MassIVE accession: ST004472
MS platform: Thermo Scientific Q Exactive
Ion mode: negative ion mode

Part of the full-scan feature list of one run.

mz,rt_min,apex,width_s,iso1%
276.978,1.06,1.0e5,30,18
198.954,1.07,3.1e5,16,-
241.001,1.13,1.1e5,18,-
276.931,1.14,1.1e5,23,-
95.952,1.21,5.6e5,54,-
300.968,1.22,1.7e5,50,-
118.918,1.22,1.6e5,39,-
116.071,1.26,6.8e5,29,6
169.087,1.27,1.3e5,40,-
115.040,1.33,5.4e5,47,-
105.038,1.33,1.7e5,26,-
171.102,1.33,1.4e5,39,-
157.087,1.33,1.3e5,39,12
74.024,1.33,1.1e5,27,-
143.071,1.33,1.6e5,41,-
111.020,1.53,2.6e5,41,-
273.127,1.93,4.6e5,8,-
100.946,1.94,2.0e5,14,-
98.949,1.95,6.1e5,14,-
500.101,1.95,1.6e5,9,-
259.111,1.96,2.3e5,7,26
498.930,1.96,1.3e5,10,-
273.628,1.96,1.2e5,8,-
321.043,1.96,4.6e5,13,16
489.277,1.97,4.3e5,10,30
295.129,1.97,2.7e5,7,-
439.112,1.97,1.9e5,7,22
308.001,1.97,1.1e5,62,-
217.976,1.98,5.1e5,14,15
220.968,1.98,1.3e5,12,-
287.114,1.98,1.1e5,7,36
308.137,1.99,3.2e5,8,37
288.122,1.99,3.0e5,7,28
96.960,1.99,1.1e5,4,-
305.049,1.99,6.3e5,12,16
200.986,1.99,1.1e5,15,-
421.226,2.00,5.0e5,9,22
289.129,2.00,3.4e5,6,29
295.111,2.00,2.6e5,9,31
215.997,2.00,1.5e5,15,-
307.111,2.00,1.2e5,12,31
535.282,2.00,1.1e5,6,37
465.304,2.00,1.0e5,10,-
281.124,2.01,4.6e5,6,29
531.302,2.01,1.4e5,6,32
315.127,2.01,1.9e5,6,-
281.059,2.03,3.5e5,7,-
239.997,2.03,2.5e5,19,-
485.282,2.04,6.3e5,8,30
339.199,2.04,5.0e5,8,21
301.129,2.04,2.4e5,11,32
265.006,2.04,1.4e5,7,-
265.282,2.04,1.1e5,3,-
267.109,2.05,1.4e5,6,33
481.298,2.05,1.3e5,9,-
310.135,2.05,1.1e5,10,38
250.145,2.05,4.1e5,10,16
316.134,2.05,3.3e5,9,35
309.127,2.05,1.9e5,12,41
303.127,2.05,1.8e5,10,36
297.153,2.07,5.8e5,8,17
483.169,2.07,4.9e5,9,26
296.119,2.07,4.9e5,9,31
308.119,2.07,3.1e5,7,37
249.149,2.07,1.7e5,8,-
315.136,2.07,1.6e5,9,-
283.110,2.07,1.4e5,7,-
300.637,2.09,7.5e5,5,35
653.300,2.09,1.9e5,7,31
537.324,2.09,1.0e5,7,-
172.991,2.11,8.2e5,17,-
243.992,2.11,1.6e5,14,-
321.174,2.11,2.6e5,6,-
201.022,2.11,1.7e5,14,-
230.997,2.11,1.4e5,14,-
105.920,2.12,1.8e5,15,-
291.614,2.12,7.1e5,6,30
285.614,2.12,4.9e5,6,34
230.013,2.12,3.2e5,10,-
317.212,2.12,1.1e5,6,27
865.501,2.13,3.6e5,7,58
339.044,2.13,1.6e5,12,21
324.132,2.13,1.6e5,8,-
315.196,2.13,1.5e5,6,26
497.294,2.13,1.3e5,9,-
839.486,2.13,1.2e5,6,46
297.243,2.13,1.1e5,6,-
223.134,2.14,4.3e5,7,-
297.127,2.14,3.0e5,18,-
298.072,2.14,1.0e5,9,-
280.612,2.15,3.9e5,6,34
268.997,2.15,2.4e5,9,9
229.958,2.15,1.6e5,19,-
278.606,2.15,8.5e5,8,-
373.180,2.15,3.8e5,5,28
257.176,2.15,2.1e5,5,15
433.225,2.15,1.8e5,5,-
269.212,2.15,1.7e5,5,20
290.083,2.15,1.4e5,5,-
293.612,2.15,1.2e5,10,-
495.278,2.15,1.2e5,7,28
183.175,2.15,1.2e5,5,-
217.017,2.16,3.5e5,8,-
159.056,2.16,1.1e5,9,-
281.619,2.17,1.1e5,5,40
432.221,2.17,6.0e5,6,-
224.997,2.17,2.5e5,12,10
279.108,2.17,2.5e5,8,-
303.109,2.18,2.8e5,7,29
259.969,2.18,1.7e5,19,-
551.268,2.18,1.2e5,7,35
267.008,2.18,1.0e5,11,-
248.080,2.19,6.2e5,6,26
203.002,2.19,4.2e5,10,8
497.167,2.19,1.4e5,5,28
304.117,2.19,1.1e5,12,31
209.118,2.20,2.0e5,6,12
307.627,2.20,1.8e5,8,35
239.129,2.21,2.1e5,6,17
241.072,2.21,1.0e5,6,26
513.288,2.25,1.4e5,13,-
221.083,2.25,1.3e5,6,26
301.627,2.26,1.4e5,9,47
246.007,2.29,6.7e5,16,9
308.635,2.29,2.3e5,7,43
430.332,2.29,2.0e5,5,-
137.024,2.29,2.0e5,8,-
181.087,2.29,1.9e5,8,-
271.228,2.29,1.5e5,6,-
426.301,2.29,1.5e5,5,38
473.164,2.29,1.4e5,6,-
269.118,2.29,1.3e5,6,-
343.170,2.29,1.2e5,5,32
296.606,2.29,5.1e5,9,-
277.145,2.29,2.0e5,9,-
300.619,2.29,1.9e5,14,-
430.184,2.30,1.1e5,5,40
516.307,2.30,2.5e5,8,-
416.317,2.30,1.5e5,6,41
396.348,2.31,5.1e5,5,25
769.501,2.31,1.7e5,6,-
394.332,2.31,1.3e5,4,30
232.024,2.31,1.2e5,5,-
300.087,2.31,1.2e5,11,-
289.180,2.31,1.2e5,5,-
96.960,2.31,2.4e5,5,-
382.332,2.31,1.6e5,5,30
360.200,2.32,6.4e5,5,31
283.243,2.32,6.1e5,3,-
339.217,2.32,2.5e5,5,-
423.220,2.32,2.2e5,5,27
363.327,2.32,1.6e5,4,38
365.342,2.33,4.5e5,5,23
363.209,2.33,3.4e5,4,-
325.217,2.33,3.3e5,7,25
305.124,2.33,3.1e5,5,-
368.316,2.33,3.1e5,5,29
474.285,2.33,3.0e5,9,19
295.103,2.33,2.5e5,7,-
402.300,2.33,2.1e5,6,-
392.317,2.33,1.8e5,4,-
312.132,2.33,1.6e5,5,-
168.066,2.33,1.5e5,5,-
355.167,2.33,1.5e5,5,-
150.056,2.33,1.4e5,5,-
465.267,2.33,1.4e5,3,-
269.139,2.34,8.4e5,6,16
283.191,2.34,2.0e5,7,-
222.113,2.34,1.3e5,3,-
255.212,2.34,1.3e5,4,-
355.264,2.34,8.1e5,5,27
357.279,2.34,5.6e5,5,-
169.087,2.34,3.1e5,5,-
296.613,2.34,2.1e5,9,-
285.596,2.34,1.6e5,6,-
274.189,2.34,1.3e5,4,-
167.071,2.34,1.2e5,3,-
255.992,2.34,1.2e5,4,-
357.185,2.34,1.2e5,3,-
166.050,2.34,1.1e5,5,-
354.301,2.34,1.0e5,2,-
657.487,2.35,3.7e5,4,47
225.113,2.35,2.5e5,8,-
457.153,2.35,2.5e5,5,28
263.130,2.35,2.3e5,6,-
273.098,2.35,2.2e5,5,-
345.243,2.35,2.1e5,6,30
335.295,2.35,1.6e5,6,-
489.276,2.35,1.5e5,4,-
350.175,2.35,1.5e5,2,70
325.311,2.35,1.4e5,3,-
348.141,2.35,1.4e5,5,-
316.633,2.35,1.1e5,2,-
305.625,2.35,1.1e5,4,-
311.294,2.35,4.3e5,6,25
333.279,2.35,4.3e5,5,-
337.310,2.35,3.4e5,5,27
288.610,2.35,3.3e5,6,-
124.991,2.35,1.5e5,1,-
637.282,2.35,1.4e5,6,-
